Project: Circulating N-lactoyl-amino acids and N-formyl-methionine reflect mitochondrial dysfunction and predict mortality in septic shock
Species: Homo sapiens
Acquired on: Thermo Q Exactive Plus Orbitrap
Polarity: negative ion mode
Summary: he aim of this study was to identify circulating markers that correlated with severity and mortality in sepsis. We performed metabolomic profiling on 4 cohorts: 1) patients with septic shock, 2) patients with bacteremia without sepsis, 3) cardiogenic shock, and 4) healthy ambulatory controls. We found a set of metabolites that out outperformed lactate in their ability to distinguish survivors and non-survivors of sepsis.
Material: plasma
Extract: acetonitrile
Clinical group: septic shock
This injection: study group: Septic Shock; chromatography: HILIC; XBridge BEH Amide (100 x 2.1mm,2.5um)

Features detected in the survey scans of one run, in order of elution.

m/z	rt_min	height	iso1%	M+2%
471.296	2.49	3.5e4	-	-
107.050	2.51	5.3e5	-	-
227.067	2.51	1.5e5	-	-
85.066	2.51	1.4e5	-	-
576.231	2.51	1.2e5	-	-
453.180	2.51	1.0e5	-	-
511.302	2.51	6.6e4	-	-
165.019	2.51	4.9e4	-	-
552.241	2.51	4.5e4	-	-
469.226	2.53	7.3e5	27	-
145.051	2.53	5.2e5	-	-
192.067	2.53	2.3e5	-	-
472.246	2.53	2.1e5	-	-
637.303	2.53	1.8e5	-	-
344.634	2.53	1.1e5	-	-
200.986	2.53	1.0e5	-	-
96.978	2.53	5.0e4	-	-
175.098	2.55	7.6e5	-	-
295.112	2.55	7.2e5	-	-
258.044	2.55	5.7e5	-	-
129.056	2.55	5.5e5	-	-
165.042	2.55	5.2e5	-	-
175.984	2.55	2.1e5	-	-
329.621	2.55	1.8e5	-	-
169.123	2.55	1.5e5	-	-
143.071	2.55	1.1e5	-	-
195.115	2.55	9.0e4	-	-
116.929	2.56	9.7e5	-	-
295.608	2.56	7.0e5	-	-
122.976	2.56	5.9e5	-	-
236.093	2.56	5.3e5	-	-
172.958	2.56	4.7e5	-	-
536.266	2.56	3.9e5	32	-
288.677	2.56	3.8e5	23	-
285.208	2.56	3.7e5	-	-
263.078	2.56	3.5e5	-	-
616.202	2.56	3.1e5	33	-
528.300	2.56	2.5e5	33	-
288.549	2.56	2.4e5	-	-
317.640	2.56	2.1e5	-	-
